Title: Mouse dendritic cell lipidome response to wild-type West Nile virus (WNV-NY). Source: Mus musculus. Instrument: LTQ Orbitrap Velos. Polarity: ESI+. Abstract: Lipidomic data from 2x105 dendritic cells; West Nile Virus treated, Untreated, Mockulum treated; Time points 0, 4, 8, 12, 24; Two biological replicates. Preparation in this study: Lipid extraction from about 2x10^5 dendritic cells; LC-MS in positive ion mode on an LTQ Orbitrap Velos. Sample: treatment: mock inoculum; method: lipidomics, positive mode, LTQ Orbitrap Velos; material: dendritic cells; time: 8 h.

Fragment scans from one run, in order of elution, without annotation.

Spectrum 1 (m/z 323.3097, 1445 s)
123.1178 100
305.2850 85
305.2506 75
109.1018 64
137.1338 57
291.2351 55
95.0867 54
121.1029 54
135.1187 53
305.1929 48
97.1018 47
151.1501 40
242.2870 32
108.1090 29

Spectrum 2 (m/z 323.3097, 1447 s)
305.3165 100
278.2394 35
287.2868 13
282.2056 8
279.2378 7
235.2666 6
295.3341 5
249.2167 5
251.2629 5
273.3344 4
266.2189 4
281.2276 4

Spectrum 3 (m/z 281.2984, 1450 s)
264.2655 100
263.2308 69
246.2501 45
245.2827 14
225.1950 14
235.2523 10
207.2047 8
211.1855 8
239.2583 6
179.2172 6
137.1751 6
249.0650 6
221.2738 6
169.1512 5

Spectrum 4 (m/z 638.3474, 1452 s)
582.2518 100
526.1886 25
581.2480 14
393.0901 8
525.1854 8
394.0932 7
337.0275 4

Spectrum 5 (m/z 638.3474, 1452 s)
582.2936 100
581.3541 18
621.3979 12
583.2822 5

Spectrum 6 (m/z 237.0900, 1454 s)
116.9693 100
195.0382 55
134.9800 12

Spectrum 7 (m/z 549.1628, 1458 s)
116.9279 100
531.3705 18
491.3309 15
313.3546 10
477.4539 10
433.2246 7
493.2623 6
419.2663 6
532.5072 5
237.2182 5
534.0478 5
279.1985 5
530.6497 4
527.6586 4

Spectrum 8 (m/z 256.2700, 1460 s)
238.2743 100
239.2491 77
220.1897 31
102.0939 8
180.0143 6
185.1547 6
155.0791 6
171.1840 5
224.2400 5
202.1418 5
164.1453 5
174.1280 4
143.1216 4
150.0469 4

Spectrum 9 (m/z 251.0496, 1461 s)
233.1924 100
175.0102 52
179.0930 15
117.1173 14
137.1343 12
163.1397 11
135.1792 10
223.1151 10
151.0670 9
191.1856 8
195.1590 8
123.1449 7
193.2466 6
218.8894 6

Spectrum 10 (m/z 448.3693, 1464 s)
171.1751 100
403.4077 36
431.3481 17
430.4653 16
432.1685 10
440.1169 7
308.2363 5
141.1464 4

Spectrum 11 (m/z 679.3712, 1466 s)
662.4789 100
546.7822 30
459.3413 26
661.4713 25
309.0459 24
437.4416 22
619.4396 19
621.6229 17
607.7040 17
241.1778 16
485.3556 16
522.5431 15
623.6021 14
656.2936 14

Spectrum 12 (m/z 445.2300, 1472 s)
429.0763 100
239.0171 83
427.4188 30
224.9760 23
337.1822 20
389.1541 10
175.0464 9
428.3831 7
341.0732 7
109.0724 6
338.2102 5
281.1379 5
161.1738 4

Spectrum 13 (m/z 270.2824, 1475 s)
158.1760 100
252.2684 25
238.2883 18
214.2133 10
253.2353 9
234.2898 8
220.2509 5
228.1226 4
210.2095 4

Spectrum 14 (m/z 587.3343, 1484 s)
341.4062 100
569.4138 100
529.4531 90
331.1793 64
570.3042 57
339.3537 39
480.8834 25
527.1627 23
531.4060 22
500.3302 21
573.2791 18
578.6433 17
393.3963 15
459.4343 14

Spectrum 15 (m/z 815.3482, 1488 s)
195.0380 100
116.9692 28
184.0752 15

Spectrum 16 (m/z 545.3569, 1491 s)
500.3232 100
527.5061 34
489.3409 21
499.5546 20
486.3139 14
482.5659 14
528.4154 10
537.2076 9
513.5402 9
509.3923 9
255.1832 7
485.3843 7
384.4194 7
510.4476 6

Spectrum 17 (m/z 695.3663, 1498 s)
677.4355 100
622.3067 91
621.6483 75
283.2189 60
686.5562 43
678.5992 41
610.2188 38
637.5020 34
635.7957 33
663.3156 26
649.9608 24
623.2335 22
639.3549 22
381.1104 18

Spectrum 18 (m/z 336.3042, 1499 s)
319.3060 100
318.2510 23
301.2738 21
280.3506 15
234.1822 8
233.1091 7
224.1391 7
149.0283 6
272.2948 6
291.3237 5
244.2145 5
252.2923 4
238.1689 4

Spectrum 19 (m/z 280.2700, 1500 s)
263.2194 100
245.2225 43
262.1525 11
263.8628 5

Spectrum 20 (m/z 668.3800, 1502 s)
623.3236 100
511.1964 31
510.1942 20
622.3204 12
567.2596 10
454.1309 6
280.1215 6
279.1172 5
434.1620 5
455.1341 5
336.1845 4
509.1894 4
223.0541 4

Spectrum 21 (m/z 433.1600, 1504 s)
377.1426 100
320.9846 51
416.3822 35
279.1476 24
415.3963 18
322.9855 16
335.2586 14
171.1427 13
398.3714 12
244.9818 12
223.1576 10
215.1976 7
271.2666 6
414.4777 5

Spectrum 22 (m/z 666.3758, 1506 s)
621.3163 100
509.1900 37
565.2532 15
335.1802 11
279.1171 9
453.1274 7
271.2082 6
433.1587 4

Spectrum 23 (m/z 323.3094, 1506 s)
109.1026 100
123.1184 77
305.2846 57
95.0864 56
305.2532 51
177.1669 33
206.8885 30
311.3527 29
212.8709 29
108.0285 28
116.0847 28

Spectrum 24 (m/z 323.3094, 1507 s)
305.2153 100
278.2159 82
287.3396 25
265.3004 10
305.9984 10
123.0752 9
277.2122 8
295.3316 8
263.2436 6
165.1269 5
137.1219 5
181.0572 5
281.0582 5
225.1785 5

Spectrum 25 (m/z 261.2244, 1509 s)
243.2083 100
163.1098 16
149.1102 14
177.1447 10
135.0765 8
173.1400 6
187.1483 6
147.0290 6
121.1118 6
161.1032 6
233.2143 5

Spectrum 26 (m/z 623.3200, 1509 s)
623.3240 100
434.1620 23
433.1588 13
435.1649 10
147.1185 3
378.0992 3
245.0000 3
377.0956 2
148.1220 2
296.1159 1
295.1126 1
239.0502 1
189.1662 1
190.1698 1

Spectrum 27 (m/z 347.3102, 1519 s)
329.2755 100
330.3827 81
331.4018 40
301.2927 27
287.2802 22
275.2539 22
277.2486 21
311.2728 21
235.1489 19
131.0892 15
319.2587 14
273.2846 14
217.2336 13
95.0894 13

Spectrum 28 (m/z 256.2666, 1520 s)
201.1847 100
202.2449 91
238.2098 54
88.1193 44
220.2153 29
116.1267 27
219.2339 27
144.1175 19
182.1996 12
195.2326 11
158.0874 10
163.1588 9
184.1916 9
128.1668 9

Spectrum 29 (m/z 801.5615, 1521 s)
219.0935 100
784.4454 26
728.2808 10
203.1086 6
783.2631 6
560.2081 4

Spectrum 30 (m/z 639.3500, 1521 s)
583.2546 100
527.1917 30
582.2518 21
526.1887 15
394.0933 9
395.0959 8
393.0887 5

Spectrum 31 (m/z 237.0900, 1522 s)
116.9692 100
195.0381 82
134.9799 13
237.0863 6

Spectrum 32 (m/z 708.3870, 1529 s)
621.4614 100
663.5430 88
667.3690 46
690.4387 8
691.4865 7
652.3210 6

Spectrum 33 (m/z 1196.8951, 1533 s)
1180.0835 100
1179.3278 37
291.1882 33
639.5562 32
407.3045 30
349.2913 25
1153.8459 24
465.3779 23
644.4229 17
523.4384 15
754.2122 12
425.2884 11
870.7955 11
904.8573 11

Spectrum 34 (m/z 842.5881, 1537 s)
587.6211 100
571.5907 99
523.6252 90
585.5488 43
825.6407 42
787.5565 37
495.4825 34
476.3271 32
824.4982 30
586.3594 26
789.7751 25
588.7612 24
757.4255 21
784.5687 20

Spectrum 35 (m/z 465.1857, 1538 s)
259.0161 100
213.0546 99
195.0437 26
465.1855 11
113.0010 7
409.1220 7
117.0113 7
165.0330 7
147.0222 6
447.1745 6

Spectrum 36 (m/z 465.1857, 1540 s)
258.9978 100
409.1487 32
213.0179 26

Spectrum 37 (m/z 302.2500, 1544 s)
285.2059 100
284.2492 71
283.2667 28
241.2943 23
245.3096 21
204.1340 16
217.2030 12
207.1136 10
267.1821 9
259.2531 7
246.1669 7
213.2245 7
270.2173 7
194.1850 6

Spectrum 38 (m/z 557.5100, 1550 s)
540.4561 100
278.3302 44
557.5070 31
501.2753 30
539.4901 29
522.5725 14
542.6613 12
416.4566 11
424.2824 10
295.2239 10
261.2650 9
477.2919 9
525.3983 8
523.6599 7

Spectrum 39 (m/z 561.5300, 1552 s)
281.2331 100
282.2909 50
280.2234 46
543.5105 25
544.5164 20
246.2192 14
505.2360 10
264.2856 8
245.2111 5
263.3159 5
503.4583 5
552.1868 5
196.1563 4

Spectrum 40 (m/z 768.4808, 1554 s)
488.3701 100
627.5754 94
489.3493 81
696.4963 49
523.5818 39
495.5406 34
639.4806 33
487.4381 30
432.3748 19
768.4818 17
509.5540 16
750.5665 15
433.3379 13
583.3521 13

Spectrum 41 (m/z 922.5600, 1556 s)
643.3290 100
286.2742 33
904.8826 31
313.3080 30
515.3108 24
626.5360 21
506.2823 17
767.6879 16
828.7751 13
796.5602 13
750.7999 13
805.8922 12
638.5531 11
353.3516 11

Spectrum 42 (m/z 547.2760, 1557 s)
530.2592 100
529.2633 93
408.0551 45
311.2242 40
491.2920 40
537.8531 26
503.3232 22
487.1288 18
333.3034 17
475.4870 13
490.4511 12
399.1930 12
339.3664 12
511.4909 11

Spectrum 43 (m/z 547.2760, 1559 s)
529.4844 100
491.3676 44
407.8040 29
311.2621 28
530.3995 17
487.4205 13
459.2923 12
528.5172 11
291.3203 10
490.3174 7
504.4660 7
262.9542 6
475.4429 6
363.4029 6

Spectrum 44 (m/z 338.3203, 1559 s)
321.3728 100
282.1340 62
227.2147 42
240.1790 42
303.3198 41
318.3073 39
226.1652 32
212.1476 25
268.1586 22
198.1689 19
172.1678 18
221.2373 15
302.2374 14
296.0958 14

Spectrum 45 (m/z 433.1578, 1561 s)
377.1107 100
335.1904 34
279.1140 34
321.0150 33
244.9664 11
215.0815 10
223.0219 9
271.2479 5

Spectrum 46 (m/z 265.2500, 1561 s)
247.2017 100
246.1944 41
245.2942 13
150.1139 13
152.1721 10
164.1748 9
138.1585 9
190.1700 8
110.0696 8
151.1637 8
136.0993 8
123.1468 8
166.2180 6
109.1137 5

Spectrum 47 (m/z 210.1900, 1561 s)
210.1875 100
193.1607 37
175.1499 26
95.0866 7
109.1024 6
151.1497 4
114.0926 4
128.1084 3
133.1026 2
119.0868 2
100.0768 2
135.1183 2
149.1340 2
147.1184 2

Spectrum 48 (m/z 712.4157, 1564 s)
433.1871 100
280.3359 37
695.4636 14
263.2526 12
694.5627 4

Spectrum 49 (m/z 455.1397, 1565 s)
375.2337 100
437.2475 65
391.2241 47
399.1597 46
185.1473 26
199.2021 25
438.3080 25
395.3161 21
223.1925 20
227.1873 17
382.4003 16
383.2220 15
125.0350 14
95.0842 14

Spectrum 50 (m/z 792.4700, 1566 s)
521.6072 100
303.2895 78
302.3438 76
651.5834 67
549.6046 45
304.2170 42
513.2455 36
512.2715 25
535.6439 17
507.5264 13
495.5237 12
493.5456 12
519.4615 11
547.6146 10

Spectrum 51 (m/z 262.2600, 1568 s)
245.3012 100
151.1846 11
141.1198 11
161.1932 7
165.1956 7
177.1474 7
135.0841 7
219.2729 6
175.1930 6
137.0908 5
149.1483 5
123.1618 4

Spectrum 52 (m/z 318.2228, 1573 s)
301.2970 100
300.3126 54
282.2109 20
283.2883 17
315.3259 11
169.1757 9
276.1483 8
190.0331 7
258.2989 7
230.0178 6
178.0593 6
231.2766 6
194.1845 5
209.1013 5

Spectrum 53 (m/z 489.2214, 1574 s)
489.2215 100
377.0955 67
433.1586 40
321.0319 35
147.0221 7
117.0110 5
165.0332 4

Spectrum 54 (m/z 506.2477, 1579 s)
489.2656 100
433.1971 5

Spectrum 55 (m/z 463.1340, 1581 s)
235.1444 100
456.3256 26
376.3892 18
316.1492 18
110.1167 17
399.7068 17
232.7436 16
199.1222 16
311.9104 15
92.9035 15

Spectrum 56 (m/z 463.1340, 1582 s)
445.3781 100
446.3611 68
235.1823 39
427.4043 16
419.2870 15
402.2362 15
403.3726 12
391.2313 10
283.0131 9
383.3223 8
323.2010 8
443.1393 8
359.2163 8
444.4456 7

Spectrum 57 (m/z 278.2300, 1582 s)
261.2239 100
243.2131 42
219.2130 28
109.1023 19
123.1181 18
95.0865 18
149.1338 17
135.1182 15
121.1024 15
163.1499 15
137.1336 12
177.1655 12
233.2286 11
107.0866 8

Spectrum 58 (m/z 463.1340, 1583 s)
445.4041 100
446.2095 39
403.3342 16
389.3926 12
407.1153 11
235.2189 11
401.4010 10
444.2151 10
448.9857 7
405.2223 7
197.1981 7
318.2886 7
428.4572 7
419.4854 6

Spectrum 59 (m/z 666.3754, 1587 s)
621.3166 100
509.1904 43
565.2538 15
335.1805 11
279.1173 10
453.1276 8
271.2085 7
433.1585 6
223.0542 4

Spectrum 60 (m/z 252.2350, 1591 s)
235.2237 100
243.1907 58
111.9311 21
207.1198 21
210.2518 21
231.1415 19
99.0780 15
211.1846 15
151.0356 15
222.2111 14
193.0881 13
174.1449 12
233.1747 12
164.0209 12

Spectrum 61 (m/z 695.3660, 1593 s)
639.2080 100
515.4636 45
364.7396 43
265.8726 43
648.3215 43
226.0757 43
597.1846 42
461.9886 41
120.8458 39
287.2967 39
286.1670 39
472.5015 38
312.8363 37

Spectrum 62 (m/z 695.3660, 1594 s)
677.5350 100
639.4327 92
686.5749 67
673.4705 53
416.3606 50
524.4493 49
623.3896 42
621.4230 42
596.9366 41
384.8832 40
581.1883 39
622.6661 38
679.4285 30
241.1512 29

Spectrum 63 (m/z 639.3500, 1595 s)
583.2548 100
527.1916 25
582.2519 25
526.1886 13
394.0939 8
395.0956 6

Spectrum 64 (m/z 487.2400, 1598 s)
235.1122 100
281.0734 70
487.2433 43
217.1014 36
375.1764 5

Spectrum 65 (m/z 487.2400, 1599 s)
281.0709 100
235.0868 56
431.2537 29
217.0789 6

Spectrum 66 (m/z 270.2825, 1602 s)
158.1322 100
238.2253 38
252.1853 27
253.1680 17
234.2039 11
220.2159 10
213.2043 8
233.2832 4

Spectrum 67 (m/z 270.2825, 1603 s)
252.2330 100
233.2914 17
253.2635 15
220.2053 15
112.1363 10
234.2817 9
213.0816 9
172.2144 9
85.0601 8
261.2443 7
170.1502 7
196.2381 7
225.1908 6
158.9663 6

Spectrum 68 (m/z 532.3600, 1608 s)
431.2388 100
487.3019 79
375.1757 51
532.3605 34

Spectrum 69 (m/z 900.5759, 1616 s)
883.6865 100
621.4412 80
603.8174 66
601.6821 53
629.6443 34
509.1924 29
844.7134 24
681.4902 21
682.5001 18
782.8875 16
814.3635 15
837.4099 15
882.3304 15
843.7222 12

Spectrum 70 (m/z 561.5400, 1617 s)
280.3021 100
544.6191 75
505.1707 44
282.2437 30
526.6278 23
331.2168 16
281.2827 14
543.4990 11
245.2164 6
332.0978 5
449.2104 5
333.3340 5
502.3557 4
265.2920 4

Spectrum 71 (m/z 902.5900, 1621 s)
603.5879 100
885.6254 67
622.4105 45
702.4639 31
601.4447 23
866.9481 22
838.1068 22
884.3638 22
602.7710 20
704.5391 20
604.5409 19
503.7987 18
839.2289 17
347.8968 16

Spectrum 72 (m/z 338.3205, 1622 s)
303.3259 100
306.2179 71
170.1899 46
226.2077 34
236.1528 30
240.1392 24
254.2937 22
318.3170 20
302.3512 19
293.2686 19
242.1395 19
212.1816 19
265.2562 18
163.1927 17

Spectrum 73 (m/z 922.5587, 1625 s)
643.3301 100
905.4788 62
884.3398 46
904.5948 32
877.5880 28
837.3721 27
584.9526 24
664.5731 22
826.4667 19
836.2512 18
637.2606 17
570.5233 17
368.3535 16
516.2781 15

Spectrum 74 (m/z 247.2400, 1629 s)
149.1222 100
163.1515 90
135.0882 89
177.1499 69
191.1843 56
121.1267 41
165.1304 32
151.1285 27
95.0899 21
137.1495 19
123.1432 18
162.1702 18
219.2245 17
190.2309 17

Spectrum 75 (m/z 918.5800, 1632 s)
637.3909 100
639.4171 47
638.4166 44
901.6445 6
900.3607 6
581.4456 6
833.4822 4
282.1883 4

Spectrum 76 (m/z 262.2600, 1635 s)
245.2288 100
123.1180 69
109.1027 59
95.0863 58
161.1340 35
151.1118 26
229.0142 23
245.7530 22
163.1475 21

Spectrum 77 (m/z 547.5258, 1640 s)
530.4572 100
529.4647 60
268.3362 35
488.3338 28
263.1657 28
339.0924 27
487.4150 26
311.2641 23
503.4773 21
491.3125 19
501.4235 16
459.3509 15
399.4257 13
490.2991 12

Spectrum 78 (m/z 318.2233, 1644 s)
301.3593 100
300.1303 71
263.0781 52
217.2580 17
283.3208 17
276.2643 15
262.1997 14
272.1542 13
136.1296 12
203.1506 10
315.2933 9
190.0349 9
163.1885 8
257.2739 8

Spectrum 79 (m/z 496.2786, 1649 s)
479.4843 100
302.3225 82
478.3665 75
217.0607 73
424.4430 29
440.3715 26
451.3424 18
226.2444 16
477.5725 14
454.3415 13
406.4133 12
476.3414 12
184.2164 10
461.4563 10

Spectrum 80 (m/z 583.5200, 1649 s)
527.1915 100
395.0961 31
394.0938 29
526.1868 22
338.0302 16
471.1279 13
337.0279 13
339.0323 13
393.0918 8
470.1248 7
219.1788 4

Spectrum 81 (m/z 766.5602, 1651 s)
375.1758 100
319.1123 23
431.2401 11
184.0753 6
766.5642 4

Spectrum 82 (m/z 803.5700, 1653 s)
219.1125 100
220.1180 68
786.5541 46
785.4384 25
730.3457 21
719.3994 12
221.2054 12
768.3844 11
204.1107 10
784.2583 9
525.3451 9
561.5461 8
766.5909 8
546.5581 8

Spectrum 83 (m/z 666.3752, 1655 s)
621.3167 100
509.1905 39
565.2538 17
335.1804 12
279.1173 9
453.1274 7
271.2085 7
433.1580 5

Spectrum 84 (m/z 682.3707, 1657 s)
581.2484 100
637.3115 52
525.1844 17

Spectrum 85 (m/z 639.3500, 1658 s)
583.2546 100
527.1915 57
394.0940 30
526.1889 29
395.0955 26
582.2518 23
337.0269 20
338.0304 20
393.0906 19
339.0323 16
471.1287 11
470.1254 9
147.1185 7
331.1344 6

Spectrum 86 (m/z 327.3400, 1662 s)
98.9852 100
174.9938 41
133.0873 10
211.2087 7
257.1351 7
95.0862 6
97.1018 5
111.1168 4
295.2184 4

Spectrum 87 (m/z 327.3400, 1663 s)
250.9731 100
309.3437 28
175.0216 13
255.2505 10
271.1654 8
295.3555 8
310.2547 8
252.1478 7
291.3058 7
239.2710 6
133.1257 5

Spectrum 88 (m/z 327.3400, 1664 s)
250.9690 100
309.3253 39
255.2863 14
175.0373 11
295.3013 7
291.2439 7
133.1075 7
267.3175 7
226.2498 6
271.2445 5
252.0761 5
310.3844 5
257.2103 4
211.2285 4

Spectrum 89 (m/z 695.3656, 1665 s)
677.5275 100
622.4495 91
639.3614 83
678.5246 79
637.4911 46
659.4355 41
546.7708 36
571.5897 35
610.4430 29
487.7974 26
630.3528 24
350.1904 22
686.9785 22
651.1848 21

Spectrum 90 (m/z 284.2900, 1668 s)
172.1715 100
267.2619 28
249.2516 23
266.2599 7

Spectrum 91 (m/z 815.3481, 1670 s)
195.0380 100
116.9692 60
184.0752 13
